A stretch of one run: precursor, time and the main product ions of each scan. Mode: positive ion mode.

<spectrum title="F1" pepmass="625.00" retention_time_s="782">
<mz_array>58.0289 89.0601 91.0548 98.9611 100.0762 124.0870 133.0876 201.0474 229.1418 250.1790 279.0942 280.0974 301.0774 306.2200 308.2391 310.2541 318.2227 320.2385 322.2524 324.2693 399.3084 413.3272 423.2173 429.3192 443.3369 457.3523 487.3652 580.4556</mz_array>
<intensity_array>387 161 140 131 968 310 219 775 124 258 999 163 125 138 349 234 347 256 182 186 152 138 630 166 258 222 155 183</intensity_array>
</spectrum>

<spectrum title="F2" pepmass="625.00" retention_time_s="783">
<mz_array>100.0760 124.0875 133.0863 201.0471 229.1422 250.1763 279.0937 280.0974 296.2373 306.2227 308.2373 310.2531 312.2681 316.2068 318.2224 319.2240 320.2381 322.2529 324.2690 399.3088 405.3193 413.3239 423.2149 429.3181 443.3355 457.3485 487.3609 580.4552</mz_array>
<intensity_array>633 262 199 999 128 142 966 155 131 205 460 297 131 161 410 130 304 240 302 177 142 163 738 154 306 216 171 291</intensity_array>
</spectrum>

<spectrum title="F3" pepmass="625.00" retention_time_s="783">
<mz_array>100.0761 124.0876 133.0862 201.0466 229.1412 279.0942 280.0978 296.2376 301.0760 306.2224 308.2382 310.2530 316.2054 318.2228 319.2248 320.2368 322.2524 324.2673 399.3084 405.3177 413.3247 423.2153 424.2191 429.3200 443.3347 457.3503 487.3607 580.4536</mz_array>
<intensity_array>552 262 176 895 126 999 206 115 126 171 358 285 130 331 120 292 239 251 154 129 134 693 117 153 274 180 197 244</intensity_array>
</spectrum>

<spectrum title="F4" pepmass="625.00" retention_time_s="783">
<mz_array>100.0762 124.0872 133.0871 201.0469 229.1411 279.0943 280.0964 301.0764 306.2220 308.2383 310.2531 316.2064 318.2219 319.2248 320.2381 322.2521 324.2681 399.3091 405.3179 413.3247 423.2149 429.3182 443.3324 457.3495 487.3592 557.4417 580.4548 601.4641</mz_array>
<intensity_array>516 244 189 911 124 999 173 115 167 335 264 133 317 115 267 191 284 142 146 134 625 139 265 143 157 111 218 151</intensity_array>
</spectrum>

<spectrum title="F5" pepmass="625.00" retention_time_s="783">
<mz_array>100.0763 124.0875 133.0869 201.0467 279.0939 280.0971 306.2246 308.2382 310.2542 316.2078 318.2222 320.2376 322.2537 324.2693 334.2548 399.3087 405.3181 413.3247 423.2148 429.3196 443.3333 457.3507 487.3628 531.3854 557.4407 573.4957 580.4579 601.4669</mz_array>
<intensity_array>571 266 197 963 999 178 178 331 286 137 317 290 251 270 122 158 130 142 602 184 302 178 171 108 133 127 192 298</intensity_array>
</spectrum>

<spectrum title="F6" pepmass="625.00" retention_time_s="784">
<mz_array>100.0761 124.0872 133.0866 201.0469 279.0938 280.0968 301.0764 306.2213 308.2378 310.2531 318.2212 320.2370 322.2527 324.2705 332.2380 399.3083 405.3174 413.3246 423.2152 429.3191 443.3325 457.3496 487.3617 531.3892 557.4398 580.4559 601.4653 602.4670</mz_array>
<intensity_array>555 266 186 980 999 165 132 151 286 280 287 285 199 264 108 126 130 123 596 166 293 172 168 112 186 147 501 136</intensity_array>
</spectrum>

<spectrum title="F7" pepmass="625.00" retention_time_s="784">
<mz_array>100.0759 124.0878 133.0867 201.0465 279.0938 280.0975 301.0766 306.2219 308.2381 310.2534 318.2214 319.2246 320.2384 322.2530 324.2688 334.2545 399.3091 405.3175 413.3247 423.2160 429.3185 443.3324 457.3496 487.3611 557.4393 580.4558 601.4654 602.4701</mz_array>
<intensity_array>535 248 188 921 999 193 116 137 261 275 305 116 295 249 243 122 145 123 140 555 178 326 205 175 242 136 748 216</intensity_array>
</spectrum>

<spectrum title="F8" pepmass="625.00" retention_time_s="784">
<mz_array>100.0761 124.0878 133.0862 201.0468 229.1418 279.0941 280.0987 301.0766 306.2229 308.2379 310.2530 316.2064 318.2216 320.2376 322.2528 324.2692 399.3091 423.2157 429.3179 443.3299 457.3493 487.3613 513.4138 531.3875 557.4388 558.4453 601.4648 602.4692</mz_array>
<intensity_array>533 246 196 943 114 999 175 115 131 256 243 124 300 289 212 227 136 528 141 309 151 172 128 115 386 128 939 279</intensity_array>
</spectrum>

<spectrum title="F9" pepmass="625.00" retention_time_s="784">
<mz_array>100.0758 124.0869 133.0859 201.0470 279.0941 280.0979 306.2233 308.2382 310.2538 316.2075 318.2222 319.2261 320.2374 322.2532 324.2686 399.3075 405.3179 413.3238 423.2154 429.3190 443.3296 457.3499 487.3626 513.4141 557.4393 558.4434 601.4642 602.4681</mz_array>
<intensity_array>469 205 164 830 849 168 140 256 242 110 261 123 278 212 175 125 112 122 451 140 315 148 175 149 548 177 999 288</intensity_array>
</spectrum>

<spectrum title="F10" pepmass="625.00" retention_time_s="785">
<mz_array>100.0758 124.0870 133.0860 201.0469 279.0937 280.0986 301.0770 306.2227 308.2382 310.2527 316.2082 318.2221 320.2372 322.2522 324.2678 332.2385 399.3091 413.3203 423.2142 429.3189 443.3286 457.3475 487.3596 513.4128 557.4385 558.4428 601.4648 602.4687</mz_array>
<intensity_array>460 224 144 739 872 156 116 116 269 230 119 319 282 202 172 114 122 121 428 140 289 157 143 281 763 229 999 343</intensity_array>
</spectrum>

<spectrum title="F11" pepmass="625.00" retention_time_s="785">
<mz_array>100.0760 124.0872 133.0860 201.0468 279.0938 280.0968 281.0518 306.2219 308.2366 310.2536 318.2221 320.2374 322.2534 324.2681 332.2379 399.3091 423.2154 429.3181 441.3020 443.3299 457.3503 487.3610 513.4125 543.1002 557.4398 558.4421 601.4647 602.4685</mz_array>
<intensity_array>448 216 137 734 814 131 115 113 198 229 272 261 187 152 111 125 403 135 108 266 154 150 423 154 999 294 900 292</intensity_array>
</spectrum>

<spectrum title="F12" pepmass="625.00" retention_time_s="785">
<mz_array>100.0760 124.0871 133.0862 201.0469 279.0941 280.0976 281.0524 301.0766 308.2372 310.2540 318.2221 320.2375 322.2531 324.2697 423.2164 429.3181 441.2990 443.3336 457.3489 469.3850 487.3630 513.4133 514.4173 543.0995 557.4393 558.4423 601.4653 602.4689</mz_array>
<intensity_array>407 161 107 658 749 126 130 102 198 195 225 230 156 121 309 124 101 222 116 136 111 569 155 182 999 297 573 174</intensity_array>
</spectrum>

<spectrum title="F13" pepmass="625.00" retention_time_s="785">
<mz_array>100.0757 124.0874 133.0867 201.0467 279.0937 280.0975 281.0518 308.2377 310.2546 318.2227 320.2374 322.2527 324.2701 399.3089 423.2148 429.3196 443.3325 457.3499 469.3866 487.3604 513.4124 514.4166 543.0997 544.1011 557.4392 558.4428 601.4648 602.4686</mz_array>
<intensity_array>363 176 100 606 610 109 142 196 181 211 236 160 131 96 265 111 197 138 237 114 798 215 211 103 999 257 383 134</intensity_array>
</spectrum>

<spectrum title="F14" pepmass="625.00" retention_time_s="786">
<mz_array>100.0763 124.0874 201.0468 279.0941 280.0970 281.0525 308.2375 310.2543 318.2226 320.2378 322.2537 324.2695 399.3098 423.2158 425.3625 429.3179 441.3024 443.3330 457.3502 469.3863 487.3614 487.4190 513.4126 514.4157 543.1009 557.4392 558.4431 601.4655</mz_array>
<intensity_array>417 163 643 685 116 130 192 153 184 247 161 123 115 250 100 109 101 187 117 426 128 113 999 268 209 900 257 229</intensity_array>
</spectrum>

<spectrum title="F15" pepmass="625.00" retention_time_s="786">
<mz_array>100.0760 124.0873 201.0468 279.0942 280.0989 281.0516 308.2377 310.2540 318.2225 320.2370 322.2526 324.2685 399.3074 423.2149 425.3614 429.3186 443.3357 457.3499 469.3869 470.3897 487.3610 487.4213 513.4131 514.4166 543.1009 557.4389 558.4421 601.4650</mz_array>
<intensity_array>355 162 548 596 104 99 175 177 158 189 145 113 94 216 168 110 184 122 528 128 117 108 999 268 133 579 152 105</intensity_array>
</spectrum>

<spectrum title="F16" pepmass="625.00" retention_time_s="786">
<mz_array>100.0763 124.0876 201.0472 279.0942 280.0971 308.2377 310.2538 316.2079 318.2218 320.2383 322.2535 324.2701 399.3053 413.3254 423.2175 425.3613 429.3192 443.3333 457.3494 469.3866 470.3906 487.3605 487.4212 513.4137 514.4170 543.1024 557.4398 558.4418</mz_array>
<intensity_array>334 156 561 573 88 177 174 86 151 228 136 112 83 84 176 250 88 148 112 628 181 114 123 999 253 84 382 107</intensity_array>
</spectrum>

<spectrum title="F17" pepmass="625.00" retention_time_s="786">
<mz_array>100.0762 124.0870 201.0468 279.0938 280.0986 308.2383 310.2532 318.2222 320.2374 322.2523 324.2675 399.3080 413.3250 423.2151 425.3604 429.3186 429.3726 441.2997 443.3343 457.3500 469.3867 470.3896 487.3618 487.4212 513.4127 514.4174 536.5037 557.4384</mz_array>
<intensity_array>407 161 655 679 107 208 225 173 241 140 124 108 98 191 375 125 96 118 208 136 834 214 121 123 999 269 101 275</intensity_array>
</spectrum>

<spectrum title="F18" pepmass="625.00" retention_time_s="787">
<mz_array>100.0762 124.0870 133.0876 201.0466 279.0940 280.0978 308.2382 310.2533 318.2224 320.2372 322.2522 324.2697 399.3087 423.2148 425.3601 429.3187 429.3727 441.2995 443.3334 457.3483 469.3865 470.3893 487.3596 487.4204 513.4129 514.4168 536.5018 557.4397</mz_array>
<intensity_array>463 197 112 750 771 125 246 315 196 285 185 158 121 197 548 127 185 176 212 170 999 210 120 112 962 250 113 160</intensity_array>
</spectrum>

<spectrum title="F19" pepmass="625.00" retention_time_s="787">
<mz_array>100.0762 124.0879 201.0468 279.0937 280.0971 306.2221 308.2377 310.2537 316.2085 318.2217 320.2379 322.2527 324.2693 399.3096 413.3248 423.2167 425.3617 426.3645 429.3181 429.3734 441.2996 443.3347 457.3507 469.3867 470.3900 487.3614 513.4130 514.4167</mz_array>
<intensity_array>565 265 976 962 162 143 329 459 130 231 357 236 213 147 139 229 706 151 167 285 242 272 223 999 242 179 834 214</intensity_array>
</spectrum>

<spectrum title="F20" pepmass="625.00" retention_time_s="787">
<mz_array>100.0759 124.0877 201.0466 279.0942 280.0980 301.0760 308.2371 310.2533 318.2229 320.2375 322.2534 324.2672 399.3080 413.3242 423.2159 425.3601 426.3644 429.3188 429.3720 441.3005 443.3334 457.3511 469.3866 470.3898 487.3610 513.4135 514.4183 531.3897</mz_array>
<intensity_array>533 215 857 999 173 114 257 427 225 290 181 188 106 114 138 524 111 128 268 253 234 179 605 152 146 476 144 120</intensity_array>
</spectrum>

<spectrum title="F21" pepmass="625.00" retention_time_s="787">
<mz_array>100.0759 124.0875 201.0468 202.0505 279.0938 280.0966 301.0775 308.2382 310.2538 318.2228 320.2379 322.2527 324.2693 334.2534 399.3084 405.3200 423.2167 425.3599 429.3187 429.3728 441.2991 443.3333 457.3497 469.3870 487.3633 513.4125 524.3606 618.4720</mz_array>
<intensity_array>623 270 968 129 999 188 132 313 563 256 321 254 212 126 145 123 180 468 152 323 394 276 233 426 197 409 121 120</intensity_array>
</spectrum>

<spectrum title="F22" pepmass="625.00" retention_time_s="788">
<mz_array>58.0293 59.0498 83.0604 95.0858 98.9850 100.0760 117.0922 124.0877 201.0477 229.1419 279.0946 280.0975 308.2388 310.2552 318.2241 320.2393 322.2551 324.2697 423.2171 425.3626 429.3222 429.3743 441.3002 443.3351 457.3526 469.3898 487.3645 513.4151</mz_array>
<intensity_array>380 132 127 114 129 999 130 288 739 135 853 115 283 481 203 282 211 182 118 286 156 242 395 254 161 223 169 257</intensity_array>
</spectrum>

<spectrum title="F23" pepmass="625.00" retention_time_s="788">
<mz_array>100.0766 124.0877 201.0469 279.0941 280.0978 306.2225 308.2387 310.2536 311.2574 318.2228 320.2378 322.2536 324.2693 336.2704 399.3079 413.3243 423.2162 425.3605 429.3190 429.3726 441.2985 442.3036 443.3343 457.3509 469.3885 487.3612 513.4128 524.3620</mz_array>
<intensity_array>561 240 970 999 179 120 306 545 122 233 295 264 194 127 155 123 132 199 155 202 523 125 266 219 120 177 287 130</intensity_array>
</spectrum>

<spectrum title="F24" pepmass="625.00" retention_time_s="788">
<mz_array>100.0763 124.0874 201.0467 279.0944 280.0970 306.2238 308.2381 310.2534 311.2574 318.2233 320.2378 322.2541 324.2694 334.2549 399.3085 413.3245 423.2164 429.3190 429.3749 441.2995 442.3029 443.3343 457.3507 487.3610 513.4136 524.3634 531.3851 618.4699</mz_array>
<intensity_array>617 276 897 999 169 135 372 554 145 273 357 274 198 135 154 137 148 169 152 785 183 339 204 172 374 145 132 145</intensity_array>
</spectrum>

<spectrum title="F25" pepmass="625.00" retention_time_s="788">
<mz_array>100.0759 124.0868 149.0247 201.0464 229.1405 279.0936 280.0968 306.2211 308.2380 310.2525 311.2583 318.2225 320.2373 322.2539 324.2685 334.2532 399.3091 413.3250 423.2141 429.3196 441.2971 442.3014 443.3331 457.3508 487.3594 513.4129 524.3588 531.3855</mz_array>
<intensity_array>615 269 121 935 117 999 171 117 336 482 108 263 329 260 240 118 160 177 110 167 740 208 290 245 192 295 134 122</intensity_array>
</spectrum>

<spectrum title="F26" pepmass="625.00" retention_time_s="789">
<mz_array>100.0762 124.0876 201.0464 279.0936 280.0969 301.0768 306.2229 308.2377 310.1647 310.2533 318.2218 320.2378 322.2526 324.2690 332.2384 334.2528 399.3063 405.3183 413.3228 429.3194 441.2989 442.3015 443.3331 457.3499 487.3614 513.4128 524.3606 531.3883</mz_array>
<intensity_array>657 289 936 999 187 132 119 306 114 425 287 307 268 187 112 126 165 109 129 166 968 236 323 250 172 303 150 112</intensity_array>
</spectrum>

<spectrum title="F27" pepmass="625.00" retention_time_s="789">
<mz_array>100.0761 124.0877 201.0468 279.0944 280.0979 301.0754 308.2374 310.2539 318.2240 320.2378 322.2528 324.2691 326.3433 332.2354 334.2529 336.2689 399.3071 413.3239 429.3187 441.2982 442.3024 443.3337 457.3500 469.3865 487.3629 513.4130 524.3592 531.3874</mz_array>
<intensity_array>529 258 959 999 164 114 288 324 235 267 263 189 112 116 124 108 133 109 168 975 235 253 201 124 136 269 139 111</intensity_array>
</spectrum>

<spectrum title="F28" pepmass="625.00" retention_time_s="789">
<mz_array>100.0763 124.0878 133.0861 149.0249 201.0470 279.0944 280.0992 301.0754 308.2387 310.2523 318.2229 320.2372 322.2526 324.2690 326.3427 334.2545 336.2705 399.3076 413.3237 429.3182 441.2982 442.3027 443.3331 457.3506 469.3866 471.3090 487.3623 513.4139</mz_array>
<intensity_array>541 222 104 122 833 889 156 116 273 245 218 273 225 173 184 109 109 139 107 145 999 265 243 210 133 128 143 205</intensity_array>
</spectrum>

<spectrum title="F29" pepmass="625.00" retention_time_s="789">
<mz_array>100.0759 124.0878 133.0851 149.0238 201.0467 229.1426 279.0938 280.0969 301.0763 308.2385 310.2534 318.2234 320.2369 322.2527 324.2696 326.3421 332.2376 399.3106 413.3266 429.3191 441.2980 442.3015 443.3327 457.3504 469.3860 471.3093 487.3609 513.4126</mz_array>
<intensity_array>539 233 102 113 839 111 999 163 117 283 274 210 277 229 146 202 116 137 124 144 994 246 244 206 170 270 164 163</intensity_array>
</spectrum>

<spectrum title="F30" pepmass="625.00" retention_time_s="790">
<mz_array>100.0764 124.0872 201.0469 202.0514 279.0938 280.0968 308.2373 310.2536 318.2233 320.2377 322.2540 324.2686 326.3429 332.2379 340.1747 399.3073 413.3245 429.3184 441.2980 442.3019 443.3335 457.3505 469.3857 471.3082 473.3446 487.3611 513.4130 531.3867</mz_array>
<intensity_array>532 192 765 103 732 125 214 222 176 247 229 127 200 110 140 130 109 141 999 254 251 191 156 347 106 149 108 117</intensity_array>
</spectrum>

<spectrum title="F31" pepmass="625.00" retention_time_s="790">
<mz_array>100.0763 124.0877 149.0230 201.0468 279.0940 280.0975 308.2379 310.2532 318.2222 320.2379 322.2527 324.2683 326.3424 334.2542 340.1745 399.3101 413.3236 429.3191 441.2983 442.3023 443.3341 457.3502 460.3774 469.3867 471.3085 472.3131 487.3606 513.4149</mz_array>
<intensity_array>548 206 125 763 846 148 232 263 172 281 213 138 197 120 147 140 115 147 999 248 249 197 110 179 462 120 125 124</intensity_array>
</spectrum>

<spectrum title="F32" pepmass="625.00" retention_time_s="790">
<mz_array>100.0762 124.0866 149.0233 201.0467 279.0935 280.0969 301.0768 308.2380 310.2539 318.2227 320.2374 322.2528 324.2686 326.3417 332.2373 334.2525 340.1733 399.3082 413.3249 429.3177 441.2979 442.3004 443.3347 457.3505 469.3868 471.3084 472.3115 487.3590</mz_array>
<intensity_array>542 214 114 787 819 137 103 220 226 195 243 216 151 124 102 125 183 130 130 145 999 238 256 225 187 519 116 132</intensity_array>
</spectrum>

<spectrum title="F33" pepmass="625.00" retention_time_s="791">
<mz_array>100.0762 124.0872 149.0248 201.0469 262.2538 279.0941 280.0981 301.0759 308.2367 310.2537 318.2216 320.2374 322.2538 324.2701 334.2533 340.1743 399.3104 416.4264 429.3197 441.2980 442.3035 443.3329 457.3503 460.3755 469.3859 471.3088 472.3127 487.3624</mz_array>
<intensity_array>559 245 119 857 117 923 169 107 239 257 166 298 256 153 117 194 128 108 151 999 268 283 211 113 173 543 139 147</intensity_array>
</spectrum>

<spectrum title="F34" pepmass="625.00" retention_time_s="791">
<mz_array>100.0759 124.0870 149.0236 201.0462 229.1427 262.2539 279.0935 280.0968 301.0777 308.2384 310.2534 318.2218 320.2368 322.2530 324.2660 332.2383 340.1735 399.3073 413.3231 416.4247 429.3182 441.2983 442.3016 443.3339 457.3494 469.3861 471.3079 487.3607</mz_array>
<intensity_array>553 207 117 802 110 105 858 148 110 219 262 175 284 238 139 114 133 114 121 122 151 999 247 238 196 157 434 154</intensity_array>
</spectrum>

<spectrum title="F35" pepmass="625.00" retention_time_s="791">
<mz_array>100.0760 124.0875 149.0241 201.0469 279.0937 280.0984 301.0761 308.2378 310.2538 318.2228 320.2379 322.2521 324.2688 330.2239 332.2370 334.2529 336.2687 399.3100 413.3242 416.4260 429.3200 441.2975 442.3015 443.3329 457.3506 469.3869 471.3093 487.3622</mz_array>
<intensity_array>482 188 139 733 743 133 98 207 232 188 302 206 143 98 117 118 97 112 111 142 119 999 256 242 217 138 223 137</intensity_array>
</spectrum>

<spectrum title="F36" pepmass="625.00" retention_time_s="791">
<mz_array>100.0765 124.0875 149.0244 201.0468 202.0514 279.0939 280.0975 308.2369 310.2533 318.2225 320.2381 322.2527 324.2683 334.2535 336.2675 399.3083 407.3361 413.3249 416.4256 429.3181 441.2982 442.3019 443.3312 457.3501 469.3880 471.3082 487.3611 531.3872</mz_array>
<intensity_array>461 163 145 622 76 604 97 166 171 147 262 200 124 106 77 99 86 90 156 111 999 287 223 160 125 108 128 82</intensity_array>
</spectrum>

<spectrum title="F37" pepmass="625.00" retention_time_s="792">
<mz_array>100.0760 124.0869 149.0243 201.0469 279.0937 280.0979 301.0759 308.2372 310.2534 318.2216 320.2377 321.2424 322.2524 324.2690 332.2376 334.2548 399.3080 407.3333 413.3225 416.4255 425.3592 429.3182 441.2978 442.3009 443.3333 457.3499 469.3871 487.3601</mz_array>
<intensity_array>366 145 128 588 561 110 74 139 154 121 247 65 160 104 73 74 88 65 72 170 80 107 999 241 184 165 103 114</intensity_array>
</spectrum>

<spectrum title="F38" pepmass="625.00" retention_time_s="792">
<mz_array>100.0757 124.0870 149.0238 201.0469 279.0939 280.0979 301.0766 308.2380 310.2535 318.2219 320.2375 321.2421 322.2532 324.2692 332.2371 336.2694 399.3092 413.3246 416.4250 425.3596 429.3174 441.2973 442.3013 443.3312 457.3500 469.3866 473.3459 487.3633</mz_array>
<intensity_array>333 144 142 576 545 99 74 130 150 108 230 61 154 105 63 61 91 78 197 70 86 999 266 162 154 72 61 111</intensity_array>
</spectrum>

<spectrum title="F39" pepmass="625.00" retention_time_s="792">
<mz_array>100.0760 124.0876 149.0236 201.0466 279.0936 280.0987 301.0771 308.2375 310.2532 318.2229 320.2374 322.2535 324.2681 332.2384 334.2535 355.0714 399.3092 413.3241 416.4248 417.4307 425.3591 429.3177 441.2983 442.3018 443.3319 457.3498 487.3617 531.3867</mz_array>
<intensity_array>270 106 142 431 430 87 55 103 124 86 186 140 78 57 61 57 71 54 184 53 73 62 999 268 131 117 77 53</intensity_array>
</spectrum>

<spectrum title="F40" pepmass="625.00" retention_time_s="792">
<mz_array>100.0762 124.0874 149.0240 201.0470 279.0940 280.0970 301.0763 308.2385 310.2532 318.2218 320.2378 322.2530 324.2682 341.0189 355.0716 371.1022 399.3077 413.3231 416.4248 425.3601 429.0896 429.3168 441.2978 442.3008 443.3305 457.3518 487.3607 531.3887</mz_array>
<intensity_array>283 104 151 424 464 79 59 99 118 72 179 129 73 54 97 57 74 56 195 92 55 69 999 235 132 124 74 54</intensity_array>
</spectrum>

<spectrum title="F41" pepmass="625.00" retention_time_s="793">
<mz_array>100.0760 124.0871 149.0237 201.0468 279.0937 280.0962 281.0520 308.2376 310.2541 318.2224 320.2378 322.2529 324.2689 334.2530 341.0179 355.0696 371.1014 399.3079 416.4253 417.4287 425.3592 429.0891 429.3181 441.2981 442.3011 443.3323 457.3507 487.3623</mz_array>
<intensity_array>250 92 145 389 360 57 76 80 116 72 167 109 76 57 92 157 126 61 215 57 71 102 67 999 256 118 105 66</intensity_array>
</spectrum>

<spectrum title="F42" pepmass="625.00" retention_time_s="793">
<mz_array>100.0761 124.0867 149.0246 201.0470 223.0641 266.9999 279.0938 281.0520 308.2394 310.2534 320.2384 322.2537 324.2690 341.0183 355.0701 356.0717 371.1020 372.1022 416.4261 417.4294 425.3594 429.0896 441.2980 442.3015 443.3333 445.1208 457.3513 487.3614</mz_array>
<intensity_array>248 80 164 346 87 70 390 114 81 124 163 110 70 153 278 78 237 69 257 69 78 204 999 258 113 106 106 69</intensity_array>
</spectrum>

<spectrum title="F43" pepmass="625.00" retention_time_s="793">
<mz_array>100.0763 124.0878 149.0240 201.0469 207.0331 223.0644 266.9999 279.0940 280.0983 281.0523 308.2387 310.2542 320.2376 322.2536 324.2691 341.0180 355.0701 356.0706 371.1015 372.1021 416.4258 429.0893 430.0900 441.2984 442.3015 443.3331 445.1209 457.3499</mz_array>
<intensity_array>261 100 158 416 114 134 126 480 80 197 80 122 171 109 76 266 444 109 381 114 287 295 95 999 244 123 177 104</intensity_array>
</spectrum>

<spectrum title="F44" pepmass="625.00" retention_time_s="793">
<mz_array>100.0764 149.0239 201.0467 207.0331 223.0641 266.9997 279.0939 281.0518 310.2538 320.2376 322.2532 341.0185 342.0197 355.0702 356.0707 357.0693 371.1015 372.1023 373.0995 416.4248 417.4302 429.0888 430.0899 441.2983 442.3014 443.3323 445.1206 457.3505</mz_array>
<intensity_array>235 165 350 160 170 137 373 228 119 160 113 359 97 555 171 119 485 162 99 297 94 389 150 999 254 118 221 109</intensity_array>
</spectrum>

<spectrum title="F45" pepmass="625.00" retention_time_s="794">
<mz_array>100.0762 149.0236 201.0473 207.0334 223.0649 266.9997 279.0940 281.0515 297.0833 310.2537 320.2384 322.2543 341.0187 342.0199 355.0706 356.0722 357.0695 371.1021 372.1036 373.1006 416.4258 429.0891 430.0911 441.2985 442.3011 443.3317 445.1209 457.3507</mz_array>
<intensity_array>278 169 376 185 218 199 374 296 108 115 143 120 450 127 680 220 120 592 193 124 329 483 187 999 272 134 298 108</intensity_array>
</spectrum>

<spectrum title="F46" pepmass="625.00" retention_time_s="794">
<mz_array>100.0761 149.0239 201.0469 207.0329 223.0645 267.0000 279.0941 281.0516 297.0833 310.2533 320.2374 322.2516 341.0181 342.0193 355.0703 356.0711 357.0689 371.1016 372.1025 373.1007 416.4254 429.0893 430.0900 431.0876 441.2980 442.3016 443.3323 445.1202</mz_array>
<intensity_array>256 190 374 208 217 203 370 295 116 108 139 113 445 125 707 222 137 597 195 119 329 477 178 128 999 272 105 289</intensity_array>
</spectrum>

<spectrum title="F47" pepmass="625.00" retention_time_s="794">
<mz_array>100.0759 149.0237 201.0470 207.0322 223.0638 267.0000 279.0939 281.0518 297.0829 320.2380 322.2534 340.3580 341.0185 342.0186 355.0703 356.0719 357.0686 371.1018 372.1019 373.1001 416.4254 429.0886 430.0902 441.2981 442.3023 443.3300 445.1209 457.3507</mz_array>
<intensity_array>242 191 346 176 210 178 346 307 113 141 127 185 431 117 629 215 126 604 196 114 350 453 172 999 261 120 277 114</intensity_array>
</spectrum>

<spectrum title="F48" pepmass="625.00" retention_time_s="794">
<mz_array>100.0763 149.0240 201.0466 207.0325 223.0637 266.9995 279.0938 281.0517 297.0836 310.2534 320.2370 322.2524 340.3578 341.0179 342.0198 355.0702 356.0703 357.0682 371.1013 372.1032 416.4248 429.0883 430.0891 441.2975 442.3016 443.3335 445.1195 457.3501</mz_array>
<intensity_array>264 217 378 157 185 158 368 250 99 118 145 123 429 374 107 606 171 104 543 167 339 399 144 999 265 124 242 114</intensity_array>
</spectrum>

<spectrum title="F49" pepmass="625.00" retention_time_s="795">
<mz_array>100.0762 124.0870 149.0246 201.0468 207.0332 223.0649 267.0002 279.0945 281.0521 310.2541 320.2381 322.2525 340.3578 341.0183 341.3614 355.0702 356.0717 371.1016 372.1028 416.4258 417.4286 429.0898 430.0904 441.2980 442.3023 443.3336 445.1211 457.3498</mz_array>
<intensity_array>263 84 235 377 125 132 134 390 191 131 142 109 839 280 192 420 140 375 123 315 84 313 105 999 260 130 183 101</intensity_array>
</spectrum>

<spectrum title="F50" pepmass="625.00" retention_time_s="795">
<mz_array>100.0762 124.0877 149.0237 201.0467 223.0640 267.0009 279.0943 281.0524 284.2959 310.2529 320.2379 322.2529 340.3578 341.0186 341.3610 355.0703 356.0722 366.3728 371.1017 416.4254 429.0894 429.3183 430.0904 441.2980 442.3022 443.3325 445.1200 457.3495</mz_array>
<intensity_array>180 65 156 264 55 55 279 92 77 78 95 81 999 114 213 196 55 63 162 198 138 51 53 706 175 90 85 66</intensity_array>
</spectrum>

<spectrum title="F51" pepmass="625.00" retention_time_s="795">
<mz_array>100.0761 124.0877 149.0239 201.0470 264.2693 279.0942 281.0523 284.2951 308.2383 310.2537 320.2388 322.2531 334.2522 340.3579 341.0181 341.3611 355.0702 366.3735 371.1018 416.4258 429.0894 429.3177 441.2980 442.3018 443.3330 445.1217 457.3503 518.4957</mz_array>
<intensity_array>130 42 125 179 39 199 42 130 35 55 63 61 33 999 43 230 83 97 74 117 61 32 561 142 55 35 51 33</intensity_array>
</spectrum>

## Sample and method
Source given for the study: cover crops
Setting: hydroponic
Material: root exudate
Method: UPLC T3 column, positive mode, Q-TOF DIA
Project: CoverCrop RootExudates LCMS/MS DIA
